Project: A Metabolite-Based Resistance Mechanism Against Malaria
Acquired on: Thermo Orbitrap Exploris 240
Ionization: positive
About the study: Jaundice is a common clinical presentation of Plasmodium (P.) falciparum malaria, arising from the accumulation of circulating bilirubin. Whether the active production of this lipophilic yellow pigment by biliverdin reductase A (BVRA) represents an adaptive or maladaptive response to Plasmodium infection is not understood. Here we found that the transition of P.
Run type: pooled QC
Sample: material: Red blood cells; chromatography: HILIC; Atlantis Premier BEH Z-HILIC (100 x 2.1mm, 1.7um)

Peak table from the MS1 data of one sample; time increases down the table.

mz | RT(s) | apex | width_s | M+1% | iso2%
843.4998 | 786 | 1.1e5 | 13 | 91 | -
852.1388 | 786 | 1.0e5 | 29 | - | -
850.2235 | 786 | 1.0e5 | 9 | - | -
893.3521 | 786 | 1.0e5 | 18 | - | -
846.9421 | 786 | 9.5e4 | 10 | - | -
523.1652 | 786 | 8.9e4 | 9 | - | -
292.1975 | 786 | 8.0e4 | 4 | - | -
112.0867 | 786 | 7.8e4 | 8 | - | -
842.7211 | 786 | 7.2e4 | 7 | - | -
311.0513 | 786 | 7.0e4 | 10 | - | -
851.9715 | 786 | 6.5e4 | 18 | 153 | -
797.0004 | 787 | 6.1e5 | 13 | 18 | -
295.0773 | 787 | 2.9e5 | 12 | - | -
799.3687 | 787 | 2.5e5 | 5 | - | -
896.7045 | 787 | 2.2e5 | 3 | - | -
846.8324 | 787 | 1.7e5 | 8 | - | -
890.4104 | 787 | 1.6e5 | 6 | - | -
721.1914 | 787 | 1.5e5 | 12 | - | -
888.1154 | 787 | 1.1e5 | 11 | - | -
840.6105 | 787 | 1.1e5 | 10 | - | -
837.8302 | 787 | 8.8e4 | 10 | - | -
843.8919 | 787 | 8.2e4 | 8 | - | -
889.5282 | 787 | 7.7e4 | 7 | - | -
721.3346 | 787 | 7.5e4 | 18 | - | -
188.1153 | 787 | 6.9e4 | 6 | - | -
146.9801 | 787 | 6.7e4 | 23 | - | -
891.7044 | 787 | 6.6e4 | 20 | - | -
757.3512 | 788 | 2.2e5 | 14 | - | -
838.9417 | 788 | 1.2e5 | 6 | - | -
846.6655 | 788 | 1.2e5 | 13 | - | -
840.4990 | 788 | 1.1e5 | 8 | - | -
840.5544 | 788 | 1.1e5 | 16 | - | -
857.5685 | 788 | 1.1e5 | 9 | - | -
127.0976 | 788 | 9.6e4 | 10 | - | -
842.3320 | 788 | 8.4e4 | 27 | - | -
798.2633 | 788 | 7.1e4 | 13 | - | -
794.5248 | 788 | 6.9e4 | 7 | - | -
843.6674 | 789 | 1.6e5 | 20 | 34 | -
759.5017 | 789 | 9.6e4 | 6 | - | -
796.4211 | 789 | 8.5e4 | 14 | - | -
779.6081 | 789 | 8.4e4 | 23 | - | -
393.3386 | 789 | 6.7e4 | 44 | - | -
759.3517 | 790 | 1.3e5 | 12 | - | -
666.1309 | 790 | 8.7e4 | 11 | - | -
236.9566 | 790 | 8.5e4 | 44 | - | -
508.0022 | 790 | 6.9e4 | 28 | - | -
218.9839 | 790 | 1.1e5 | 46 | - | -
373.9108 | 790 | 9.0e4 | 15 | - | -
893.4120 | 790 | 7.1e4 | 18 | - | -
846.6086 | 791 | 8.7e4 | 8 | - | -
838.8315 | 791 | 7.8e4 | 23 | - | -
293.9068 | 791 | 7.0e4 | 22 | - | -
796.3676 | 791 | 6.9e4 | 11 | - | -
452.8429 | 791 | 6.4e4 | 13 | - | -
430.8610 | 792 | 2.1e5 | 14 | - | -
249.0713 | 792 | 1.4e5 | 8 | - | -
188.9573 | 792 | 1.0e5 | 17 | - | -
721.2391 | 792 | 8.1e4 | 14 | - | -
194.1172 | 793 | 4.6e5 | 54 | - | -
190.9569 | 793 | 9.2e4 | 20 | - | -
721.3835 | 793 | 8.0e4 | 9 | - | -
528.8378 | 793 | 6.7e4 | 10 | - | -
799.0520 | 793 | 6.4e4 | 6 | - | -
332.8842 | 794 | 9.6e4 | 15 | - | -
262.9065 | 794 | 8.3e4 | 11 | - | -
841.7779 | 794 | 7.9e4 | 38 | - | -
846.5530 | 794 | 7.6e4 | 17 | - | -
371.0357 | 794 | 7.3e4 | 13 | - | -
796.1554 | 794 | 6.7e4 | 9 | - | -
273.1383 | 794 | 6.4e4 | 45 | - | -
308.0637 | 795 | 1.6e5 | 7 | - | -
842.4425 | 795 | 1.2e5 | 9 | - | -
889.7046 | 795 | 7.5e4 | 9 | - | -
797.7918 | 795 | 7.0e4 | 7 | - | -
248.0873 | 795 | 6.8e4 | 7 | - | -
757.4013 | 796 | 2.5e5 | 6 | - | -
757.2508 | 796 | 2.2e5 | 20 | - | -
846.7208 | 796 | 1.2e5 | 8 | - | -
759.6516 | 796 | 6.6e4 | 6 | - | -
842.5532 | 796 | 6.5e4 | 13 | - | -
759.5519 | 796 | 6.5e4 | 9 | - | -
337.0508 | 797 | 1.1e5 | 24 | - | -
843.6112 | 798 | 1.6e5 | 14 | - | -
842.1107 | 798 | 8.1e4 | 13 | 92 | -
846.9990 | 798 | 7.4e4 | 32 | - | -
805.7400 | 798 | 7.4e4 | 7 | - | -
840.2211 | 798 | 7.0e4 | 25 | - | -
142.9478 | 798 | 6.4e4 | 14 | - | -
893.2943 | 800 | 1.2e5 | 8 | - | -
358.0294 | 800 | 8.9e4 | 23 | - | -
275.9341 | 800 | 8.4e4 | 41 | - | -
850.2803 | 800 | 6.6e4 | 7 | - | -
896.3510 | 801 | 1.7e5 | 8 | - | -
799.1063 | 801 | 1.2e5 | 14 | - | -
843.5555 | 801 | 1.1e5 | 21 | - | -
889.7633 | 801 | 8.7e4 | 12 | - | -
796.3154 | 801 | 8.2e4 | 23 | - | -
838.7209 | 801 | 8.0e4 | 7 | - | -
721.3356 | 802 | 1.4e5 | 10 | - | -
857.1674 | 802 | 9.0e4 | 6 | - | -
